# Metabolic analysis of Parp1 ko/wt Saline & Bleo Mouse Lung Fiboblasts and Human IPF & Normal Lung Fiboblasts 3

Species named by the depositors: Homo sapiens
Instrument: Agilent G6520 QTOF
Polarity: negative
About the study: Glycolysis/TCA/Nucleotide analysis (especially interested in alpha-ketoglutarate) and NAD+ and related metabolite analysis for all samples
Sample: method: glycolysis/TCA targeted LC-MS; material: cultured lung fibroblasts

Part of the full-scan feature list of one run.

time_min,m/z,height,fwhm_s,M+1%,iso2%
25.52,257.818,5.8e2,7,-,-
25.54,94.979,5.9e2,20,-,-
25.54,289.907,5.3e2,13,-,-
25.55,197.807,5.1e2,11,-,-
25.57,173.077,6.0e2,44,-,-
25.59,305.021,6.3e2,5,-,-
25.59,196.900,5.0e2,17,-,-
25.60,248.044,6.4e2,6,-,-
25.62,1010.014,6.4e2,23,-,-
25.62,186.973,6.3e2,40,-,-
25.62,197.038,5.6e2,11,-,-
25.64,241.215,6.4e2,48,-,-
25.64,257.816,6.1e2,7,-,-
25.65,223.020,6.4e2,29,-,-
25.67,116.969,8.6e2,19,-,-
25.67,856.980,8.0e2,89,-,-
25.67,1010.024,6.0e2,22,-,-
25.67,581.952,5.4e2,10,-,-
25.69,121.034,6.2e2,14,-,-
25.69,227.199,5.8e2,6,-,-
25.70,284.266,7.0e2,20,-,-
25.75,209.931,1.1e3,10,-,-
25.75,136.890,8.8e2,15,-,-
25.79,171.101,8.4e2,18,-,-
25.80,214.913,5.9e2,40,-,-
25.80,470.253,5.8e2,19,-,-
25.82,325.022,5.7e2,6,-,-
25.85,248.043,9.3e2,28,-,-
25.85,116.972,5.6e2,8,-,-
25.87,984.001,1.1e3,19,-,-
25.87,173.078,6.1e2,12,-,-
25.89,285.046,5.7e2,24,-,-
25.89,271.086,5.2e2,9,-,-
25.90,299.000,5.9e2,12,-,-
25.92,332.916,7.6e2,29,-,-
25.92,171.133,7.0e2,13,-,-
25.92,329.921,5.3e2,12,-,-
25.94,177.040,6.4e2,13,-,-
25.94,171.137,6.0e2,24,-,-
25.94,581.956,5.9e2,30,-,-
25.94,709.941,5.7e2,24,-,-
25.94,197.038,5.6e2,8,-,-
25.94,121.031,5.0e2,10,-,-
25.95,214.914,5.0e2,9,-,-
25.97,208.071,1.1e3,73,-,-
25.97,116.968,5.6e2,16,-,-
25.97,311.908,5.6e2,6,-,-
25.99,287.914,6.6e2,15,-,-
25.99,271.082,4.9e2,10,-,-
26.00,112.984,6.3e2,5,-,-
26.04,256.233,9.1e2,16,-,-
26.04,364.888,8.6e2,8,-,-
26.04,94.980,5.6e2,23,-,-
26.07,173.077,5.6e2,14,-,-
26.08,116.928,5.2e2,28,-,-
26.10,197.041,7.5e2,27,-,-
26.10,257.924,7.2e2,64,-,-
26.12,211.932,6.6e2,39,-,-
26.15,199.001,5.0e2,32,-,-
26.17,311.909,5.0e2,13,-,-
26.18,982.290,1.1e3,7,-,-
26.18,256.237,8.6e2,20,-,-
26.18,728.994,5.9e2,29,-,-
26.20,755.981,1.0e3,64,-,-
26.20,156.946,9.4e2,10,-,-
26.20,909.053,4.9e2,30,-,-
26.22,364.885,7.7e2,15,-,-
26.22,366.886,5.0e2,35,-,-
26.23,121.030,5.5e2,21,-,-
26.23,287.910,5.5e2,13,-,-
26.23,195.809,5.1e2,15,-,-
26.23,211.927,5.0e2,12,-,-
26.25,157.123,9.3e2,15,-,-
26.28,284.267,7.9e2,19,-,-
26.28,255.820,6.4e2,6,-,-
26.28,1080.003,5.6e2,9,-,-
26.28,272.880,5.3e2,9,-,-
26.30,115.075,7.5e2,21,-,-
26.30,1010.023,7.4e2,57,-,-
26.30,223.020,6.6e2,7,-,-
26.30,1177.239,5.4e2,15,-,-
26.32,248.970,1.1e3,50,-,-
26.32,305.018,5.6e2,8,-,-
26.37,287.912,6.2e2,8,-,-
26.38,332.916,5.4e2,9,-,-
26.40,336.900,1.1e3,13,-,-
26.40,693.976,5.9e2,40,-,-
26.42,470.258,6.1e2,10,-,-
26.42,209.065,6.0e2,9,-,-
26.43,259.921,5.1e2,21,-,-
26.43,195.033,5.0e2,6,-,-
26.45,487.285,7.4e2,58,-,-
26.45,177.036,5.4e2,9,-,-
26.47,171.133,7.3e2,19,-,-
26.47,257.925,6.6e2,10,-,-
26.47,262.060,4.9e2,8,-,-
26.47,366.885,4.9e2,38,-,-
26.48,263.052,1.1e3,84,-,-
26.48,171.138,6.5e2,11,-,-
26.48,882.018,5.7e2,79,-,-
